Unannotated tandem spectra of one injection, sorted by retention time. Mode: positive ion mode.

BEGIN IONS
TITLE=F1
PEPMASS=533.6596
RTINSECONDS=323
102.0680 22
117.0919 13
124.0830 14
133.0874 100
137.0662 18
144.0784 48
146.0957 21
155.1034 11
166.0921 34
174.0731 27
175.1001 17
177.1130 91
188.1057 16
196.0841 12
221.1419 18
305.1664 14
437.2388 13
525.2938 12
END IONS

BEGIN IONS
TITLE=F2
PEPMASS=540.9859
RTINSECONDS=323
102.0708 18
124.0828 34
133.0882 100
138.0347 31
144.0792 70
146.0976 16
166.0925 59
177.1156 53
188.1079 22
196.0876 21
204.0708 15
221.1398 31
226.1617 19
251.0858 14
349.1958 18
393.2084 15
437.2447 16
481.2628 17
END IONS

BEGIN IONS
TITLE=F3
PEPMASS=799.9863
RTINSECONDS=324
104.0535 30
110.0726 43
120.0822 64
129.1034 65
133.0876 32
136.0777 100
141.1059 16
144.0772 25
157.0986 18
159.0930 18
166.0905 48
177.1145 52
185.0948 32
188.1074 19
270.1474 18
292.0829 17
305.1033 16
465.1367 20
END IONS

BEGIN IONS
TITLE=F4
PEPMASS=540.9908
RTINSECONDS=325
102.0674 36
124.0797 27
131.0717 9
133.0851 100
144.0763 16
146.0945 18
157.0852 8
166.0899 9
177.1104 88
178.1151 9
188.1016 8
190.1164 8
205.0186 8
210.1150 8
221.1338 9
393.2040 8
437.2369 11
479.2477 8
END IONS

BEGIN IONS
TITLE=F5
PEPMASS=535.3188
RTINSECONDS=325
89.0610 14
102.0669 63
110.0695 13
115.0750 13
117.0894 15
124.0812 32
133.0854 100
144.0767 18
146.0938 35
155.0967 18
159.1002 17
165.0743 13
175.0951 21
177.1129 55
201.1234 18
221.1332 19
396.1530 13
401.2134 13
END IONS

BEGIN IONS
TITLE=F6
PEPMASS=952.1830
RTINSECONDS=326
110.0718 17
129.1033 49
130.0658 17
136.0766 100
155.0811 17
159.0920 46
169.1337 25
173.1284 17
186.1237 19
197.1289 20
201.1232 26
226.1552 28
251.1036 17
291.1659 19
312.1573 32
316.1502 20
581.8277 19
634.3408 16
END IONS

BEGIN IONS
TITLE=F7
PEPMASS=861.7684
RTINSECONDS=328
110.0720 81
120.0810 35
129.1022 46
136.0770 37
147.1134 28
171.1121 21
209.1039 37
230.1529 29
248.1623 69
266.1265 23
282.1474 23
337.1999 78
365.1946 52
408.2353 35
436.2321 39
446.2629 61
447.2648 31
861.7672 100
END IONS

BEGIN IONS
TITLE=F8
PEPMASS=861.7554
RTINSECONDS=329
110.0702 92
120.0794 73
129.1015 49
136.0745 71
147.1114 30
181.0996 29
209.1008 55
230.1468 43
248.1566 61
266.1222 29
337.1951 90
365.1895 75
408.2305 42
428.2495 28
436.2247 69
446.2552 97
447.2631 29
861.7541 100
END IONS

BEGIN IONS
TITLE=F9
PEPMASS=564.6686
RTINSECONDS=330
102.0661 41
111.0703 12
117.0910 12
120.0805 10
124.0786 64
129.0988 15
133.0845 100
142.0885 9
144.0166 9
144.0764 13
146.0929 19
147.0404 9
155.0978 27
174.0716 12
177.1099 90
251.0809 14
397.2544 9
425.2171 9
END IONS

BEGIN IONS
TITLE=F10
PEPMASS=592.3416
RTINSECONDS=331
102.0665 35
110.0713 15
120.0771 11
124.0766 44
133.0834 100
136.0716 17
144.0753 45
146.0925 13
152.0561 12
166.0861 36
177.1083 71
188.0996 12
199.1203 14
217.0770 15
221.1370 20
245.0711 15
254.1399 13
265.1607 14
END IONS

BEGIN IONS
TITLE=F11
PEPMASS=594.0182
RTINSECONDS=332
102.0662 81
110.0698 15
111.0722 14
124.0793 57
129.1012 16
131.0682 19
133.0844 100
134.0875 24
136.0729 16
144.0760 68
146.0928 49
155.0965 26
166.0867 25
177.1114 73
188.0992 22
199.1258 14
201.1175 15
221.1360 17
END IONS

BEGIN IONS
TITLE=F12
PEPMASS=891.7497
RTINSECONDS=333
120.0799 51
129.1006 87
136.0730 42
159.0878 40
230.0746 53
235.1049 36
243.1048 72
341.1039 45
358.1324 84
375.1604 38
603.3316 41
603.8305 49
760.8781 58
877.9299 100
878.4312 74
878.9296 65
879.4333 37
891.7564 43
END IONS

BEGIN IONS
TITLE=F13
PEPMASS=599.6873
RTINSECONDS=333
102.0664 33
110.0709 10
117.0908 12
124.0785 11
129.1017 13
131.0672 13
133.0838 100
138.0329 12
144.0750 18
146.0916 21
155.0971 16
166.0887 16
168.1035 11
177.1096 36
215.1215 10
221.1373 23
481.2607 11
569.3006 9
END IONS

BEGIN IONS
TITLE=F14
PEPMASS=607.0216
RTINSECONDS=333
102.0658 31
110.0688 18
120.0779 25
124.0787 36
129.1015 23
133.0846 99
144.0748 59
146.0937 26
166.0884 34
177.1101 100
188.0985 22
199.1199 25
208.1123 16
210.1117 20
222.1371 18
254.1428 16
321.1310 17
523.2625 16
END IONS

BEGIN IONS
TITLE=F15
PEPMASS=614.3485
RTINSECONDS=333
102.0653 14
110.0707 14
120.0787 18
124.0795 26
133.0848 95
144.0748 48
146.0949 17
151.0565 15
166.0873 65
177.1081 100
188.0994 25
199.1235 14
210.1138 32
221.1369 24
254.1355 14
262.1186 15
265.1609 17
551.2933 18
END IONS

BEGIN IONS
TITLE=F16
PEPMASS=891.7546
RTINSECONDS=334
110.0719 48
120.0791 40
129.1022 75
136.0745 47
159.0881 34
226.1202 31
230.0757 58
235.1064 49
243.1082 50
263.0978 30
358.1318 52
375.1591 39
542.2763 32
601.2169 50
604.3320 41
877.9374 100
878.4326 94
878.9353 44
END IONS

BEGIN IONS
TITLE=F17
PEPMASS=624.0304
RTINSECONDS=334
477.9880 5
540.0049 12
558.0158 4
622.0291 100
END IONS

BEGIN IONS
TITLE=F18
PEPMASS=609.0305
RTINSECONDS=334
102.0663 32
124.0806 53
129.1007 14
133.0866 100
134.0894 16
144.0775 24
146.0918 22
153.1044 13
166.0897 18
175.0954 13
177.1118 75
178.1162 14
195.1262 15
201.1191 13
229.1145 15
424.2204 13
437.2423 14
607.3265 17
END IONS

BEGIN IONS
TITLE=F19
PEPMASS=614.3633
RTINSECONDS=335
102.0678 29
111.0732 12
120.0791 24
124.0787 37
129.1016 30
133.0858 100
134.0896 13
144.0758 28
146.0930 14
155.0997 12
168.1051 13
177.1122 77
188.1049 26
195.0851 15
221.1391 14
276.1505 12
349.1816 15
463.2441 14
END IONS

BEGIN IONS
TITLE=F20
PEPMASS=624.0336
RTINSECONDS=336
477.9879 4
540.0050 12
558.0153 4
622.0291 100
END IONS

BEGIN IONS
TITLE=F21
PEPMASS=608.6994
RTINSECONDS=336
102.0654 43
110.0686 22
124.0785 41
129.1000 46
133.0849 100
144.0763 26
155.0980 64
159.0905 31
171.0797 25
173.1289 22
177.1076 34
199.1206 25
209.0925 20
234.1332 20
253.8929 19
254.1369 22
328.2058 20
529.2957 19
END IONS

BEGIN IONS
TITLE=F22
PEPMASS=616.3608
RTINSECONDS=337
102.0643 51
129.1023 100
133.0855 58
134.0877 36
144.0749 91
159.0905 43
166.0885 42
169.0966 43
177.1119 91
185.0908 36
186.1212 34
187.1062 64
219.1508 42
221.1345 32
250.1190 37
287.1092 39
539.9971 37
545.3087 33
END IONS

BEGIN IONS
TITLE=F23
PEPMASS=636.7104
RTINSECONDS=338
102.0660 26
110.0705 27
111.0732 16
121.0807 13
124.0803 25
129.1028 19
133.0843 100
136.0756 15
159.0924 11
167.0901 13
173.1289 13
177.1103 27
208.1124 12
212.1464 14
215.1023 11
217.0763 12
444.9882 12
584.3334 12
END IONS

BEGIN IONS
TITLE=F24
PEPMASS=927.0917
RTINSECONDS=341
110.0717 41
120.0795 34
129.1016 86
136.0750 46
159.0939 41
172.0587 46
173.1264 36
187.0669 41
213.0854 34
226.1534 38
229.1225 36
256.1625 60
259.0900 96
301.1022 70
343.2081 39
430.1470 100
543.2269 62
614.2596 35
END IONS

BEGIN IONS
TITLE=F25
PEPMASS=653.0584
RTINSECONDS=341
102.0527 35
110.0705 49
129.1010 100
130.0611 25
133.0857 60
143.0816 27
159.0908 44
186.1198 41
187.1428 26
197.1656 26
201.1228 26
231.0864 24
245.0818 24
251.1429 24
260.1073 27
308.1726 27
439.1120 25
621.3030 25
END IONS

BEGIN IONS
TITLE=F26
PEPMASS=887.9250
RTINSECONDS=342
102.0531 18
110.0705 20
120.0802 47
121.0822 15
129.1012 100
130.0625 17
130.1049 16
136.0738 36
141.0993 19
157.1307 15
159.0896 15
169.0955 17
173.1254 24
185.1272 14
240.1341 21
268.1668 18
501.1726 14
644.0146 15
END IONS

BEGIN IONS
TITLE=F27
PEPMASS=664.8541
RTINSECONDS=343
110.0721 9
120.0789 20
129.1010 29
133.0848 13
136.0741 11
159.0909 21
169.0966 10
185.0931 11
187.1025 9
225.0926 11
245.0778 9
268.1682 16
310.2104 10
328.1140 10
330.1217 10
602.0170 13
622.0238 100
623.0275 20
END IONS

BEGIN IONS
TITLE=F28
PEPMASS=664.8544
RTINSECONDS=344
102.0533 18
110.0708 33
120.0820 23
129.1017 56
136.0765 26
144.0738 12
155.0830 13
159.0905 12
169.0964 16
183.1561 14
215.1372 13
233.1639 13
249.1260 20
263.1004 12
310.2103 12
328.1107 20
622.0257 100
623.0299 17
END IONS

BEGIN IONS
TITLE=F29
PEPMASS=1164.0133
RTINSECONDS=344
120.0781 38
129.1068 35
155.0858 24
173.1253 23
204.0836 48
205.1012 33
217.0808 25
244.1275 100
245.1343 25
258.1037 35
277.1101 24
334.1360 28
347.1383 32
472.2330 24
543.2810 23
578.2180 24
596.2958 30
725.2725 25
END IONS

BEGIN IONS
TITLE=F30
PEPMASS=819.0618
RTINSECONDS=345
102.0552 17
110.0710 47
120.0799 57
129.1012 38
136.0742 39
159.0890 22
171.1115 53
185.0911 23
199.1059 42
221.1098 30
226.1166 22
282.1438 20
300.1543 20
318.1641 100
319.1684 20
337.1948 23
365.1901 22
436.2328 20
END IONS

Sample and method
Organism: Homo sapiens
Instrument: maXis
Method: aqueous extract, maXis
Material: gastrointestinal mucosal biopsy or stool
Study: Human dataset
Repository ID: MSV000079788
